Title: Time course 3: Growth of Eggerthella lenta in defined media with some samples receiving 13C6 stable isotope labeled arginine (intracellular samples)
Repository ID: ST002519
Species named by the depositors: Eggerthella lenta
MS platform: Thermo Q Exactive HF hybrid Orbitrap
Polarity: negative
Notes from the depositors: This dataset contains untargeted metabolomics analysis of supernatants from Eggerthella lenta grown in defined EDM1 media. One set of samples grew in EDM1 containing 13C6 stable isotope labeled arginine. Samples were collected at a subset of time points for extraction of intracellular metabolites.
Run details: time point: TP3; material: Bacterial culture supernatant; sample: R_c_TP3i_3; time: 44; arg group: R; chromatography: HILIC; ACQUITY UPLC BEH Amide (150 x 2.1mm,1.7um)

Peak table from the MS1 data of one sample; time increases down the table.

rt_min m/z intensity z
4.24 89.0096 1.5e4 -
4.24 165.8946 1.3e4 -
4.24 226.7612 1.3e4 -
4.25 90.9877 5.4e4 -
4.25 112.9639 4.3e4 -
4.25 331.1867 2.9e4 -
4.25 236.0050 2.7e4 -
4.25 173.0092 2.0e4 -
4.25 397.1781 1.7e4 -
4.25 216.8181 1.3e4 -
4.26 111.0089 1.4e4 -
4.28 228.9937 1.6e4 -
4.28 89.0405 1.3e4 -
4.29 140.9861 5.8e4 -
4.29 91.0004 2.0e4 -
4.30 214.8207 2.6e4 -
4.30 212.1295 1.8e4 -
4.31 252.9165 2.5e4 -
4.31 190.9746 1.7e4 -
4.33 135.0107 7.7e4 -
4.33 188.8877 1.5e4 -
4.33 241.9664 1.3e4 -
4.35 190.8825 1.8e4 -
4.38 447.1349 4.2e4 -
4.38 326.0369 2.6e4 -
4.38 267.8745 2.5e4 -
4.38 212.0170 2.2e4 -
4.39 146.9710 2.1e4 -
4.39 216.8839 1.7e4 -
4.40 187.8157 2.1e4 -
4.40 146.9072 1.9e4 -
4.40 196.9219 1.2e4 -
4.41 146.9414 1.9e4 -
4.42 118.0510 1.4e5 -
4.42 112.9639 3.3e4 -
4.42 354.0318 1.6e4 -
4.44 85.9997 1.2e5 -
4.44 147.9420 3.9e4 -
4.44 190.8797 2.9e4 -
4.44 209.9190 2.9e4 -
4.44 475.1212 2.3e4 -
4.44 206.9218 2.2e4 -
4.44 212.0634 1.4e4 -
4.44 231.8657 1.3e4 -
4.45 214.9353 2.5e4 -
4.45 212.1293 1.9e4 -
4.45 241.9654 1.2e4 -
4.49 147.0663 1.2e4 -
4.50 214.8895 1.8e4 -
4.50 360.8816 1.3e4 -
4.51 190.9389 1.6e4 -
4.51 137.9052 1.2e4 -
4.53 91.0072 1.9e4 -
4.54 214.8923 1.9e4 -
4.54 211.9147 1.3e4 -
4.55 244.8971 1.9e4 -
4.55 241.9709 1.6e4 -
4.56 214.9392 3.0e4 -
4.56 124.8912 2.4e4 -
4.56 127.0765 2.0e4 -
4.56 377.1359 1.9e4 -
4.56 251.0596 1.4e4 -
4.56 214.0811 1.3e4 -
4.56 189.9069 1.2e4 -
4.57 113.0078 2.8e4 -
4.57 324.8465 1.6e4 -
4.57 187.9100 1.6e4 -
4.57 100.9051 1.2e4 -
4.59 316.1785 1.7e4 -
4.61 213.9168 3.1e4 -
4.61 217.8779 2.4e4 -
4.61 190.8777 2.0e4 -
4.61 236.9289 1.8e4 -
4.61 212.0159 1.7e4 -
4.61 241.8271 1.5e4 -
4.61 102.9336 1.3e4 -
4.61 186.9056 1.3e4 -
4.64 298.0782 3.3e4 -
4.64 216.8717 1.3e4 -
4.65 195.9061 1.7e5 -
4.65 212.8849 1.7e5 -
4.65 240.9023 1.5e5 -
4.65 315.1751 1.1e5 -
4.65 235.0824 1.1e5 1
4.65 186.8977 1.0e5 -
4.65 116.0717 9.0e4 -
4.65 292.8965 8.6e4 -
4.65 265.8774 7.5e4 -
4.65 159.8869 4.4e4 -
4.65 180.9191 4.3e4 -
4.65 228.9047 3.9e4 -
4.65 147.9392 3.8e4 -
4.65 165.0226 3.8e4 -
4.65 183.8981 3.6e4 -
4.65 247.8925 3.3e4 -
4.65 182.9195 2.8e4 -
4.65 103.0038 2.4e4 -
4.65 91.0004 2.3e4 -
4.65 294.8968 2.0e4 -
4.65 223.9122 2.0e4 -
4.65 190.9180 1.8e4 -
4.65 148.9428 1.8e4 -
4.65 60.4752 1.7e4 -
4.65 212.0634 1.6e4 -
4.65 60.4761 1.5e4 -
4.66 111.0201 1.3e5 -
4.66 144.9433 9.7e4 -
4.66 170.8842 8.0e4 -
4.66 122.8941 7.6e4 -
4.66 226.9092 7.3e4 -
4.66 213.8835 7.1e4 -
4.66 188.8948 3.0e4 -
4.66 100.9535 2.3e4 -
4.66 104.9281 1.8e4 -
4.66 163.9083 1.7e4 -
4.66 199.0283 1.4e4 -
4.66 164.0354 1.2e4 -
4.67 91.0197 5.3e4 -
4.67 190.9778 3.0e4 -
4.67 146.9712 2.5e4 -
4.67 212.1332 2.1e4 -
4.67 370.8396 2.0e4 -
4.67 157.8720 1.4e4 -
4.70 185.0126 2.3e4 -
4.70 209.0782 1.8e4 -
4.70 100.9050 1.6e4 -
4.72 214.8218 3.0e4 -
4.72 146.9056 2.4e4 -
4.72 241.8311 1.7e4 -
4.74 239.9037 1.3e5 -
4.74 145.9418 1.0e5 -
4.74 191.9324 6.4e4 -
4.74 207.9310 4.3e4 -
4.74 275.9061 3.6e4 -
4.74 214.9400 3.1e4 -
4.74 187.9100 2.3e4 -
4.74 146.9414 2.0e4 -
4.74 241.9703 1.6e4 -
4.74 190.9383 1.6e4 -
4.74 149.9132 1.5e4 -
4.74 193.9108 1.4e4 -
4.74 343.8937 1.2e4 -
4.75 189.9317 1.9e5 -
4.75 146.9235 1.4e5 -
4.75 173.1045 5.5e4 -
4.75 338.8593 4.2e4 -
4.75 185.8960 2.7e4 -
4.75 146.9716 2.5e4 -
4.75 166.8918 1.8e4 -
4.75 482.7900 1.7e4 -
4.75 184.8898 1.6e4 -
4.75 165.0014 1.4e4 -
4.78 90.9878 5.7e4 -
4.78 190.8802 3.1e4 -
4.78 112.9634 2.9e4 -
4.78 105.9692 1.2e4 -
4.79 307.8562 4.7e4 -
4.79 191.9285 3.4e4 -
4.79 355.8499 1.9e4 -
4.79 205.9234 1.7e4 -
4.79 89.9258 1.5e4 -
4.79 165.9293 1.3e4 -
4.79 302.8990 1.3e4 -
4.79 184.9150 1.2e4 -
4.80 163.9288 6.1e4 -
4.80 306.0583 4.4e4 -
4.80 91.0004 2.6e4 -
4.80 161.8847 2.6e4 -
4.80 222.9136 2.2e4 -
4.80 243.0624 2.0e4 -
4.80 150.9163 1.4e4 -
4.80 289.0682 1.2e4 -
4.81 135.0313 5.2e4 -
4.81 335.8623 2.2e4 -
4.81 241.9665 1.4e4 -
4.82 190.8885 2.4e4 -
4.82 219.9300 1.6e4 -
4.83 91.0193 4.9e4 -
4.83 263.9199 1.8e4 -
4.83 180.0160 1.5e4 -
4.85 312.0953 1.6e5 1
4.85 329.0856 5.9e4 -
4.85 190.8831 1.4e4 -
4.85 260.9164 1.2e4 -
4.86 111.0201 1.3e5 -
4.86 192.9329 2.0e4 -
4.86 190.9187 1.9e4 -
4.86 302.0662 1.9e4 -
4.86 340.8550 1.6e4 -
4.87 359.1252 3.4e4 -
4.87 187.8888 1.5e4 -
4.87 214.8921 1.4e4 -
4.87 136.8946 1.3e4 -
4.87 126.0561 1.2e4 -
4.87 100.9046 1.2e4 -
4.88 115.9208 9.8e4 -
4.88 212.0872 1.4e4 -
4.92 90.9991 2.4e4 -
4.92 214.9353 2.0e4 -
4.94 124.9840 5.4e4 -
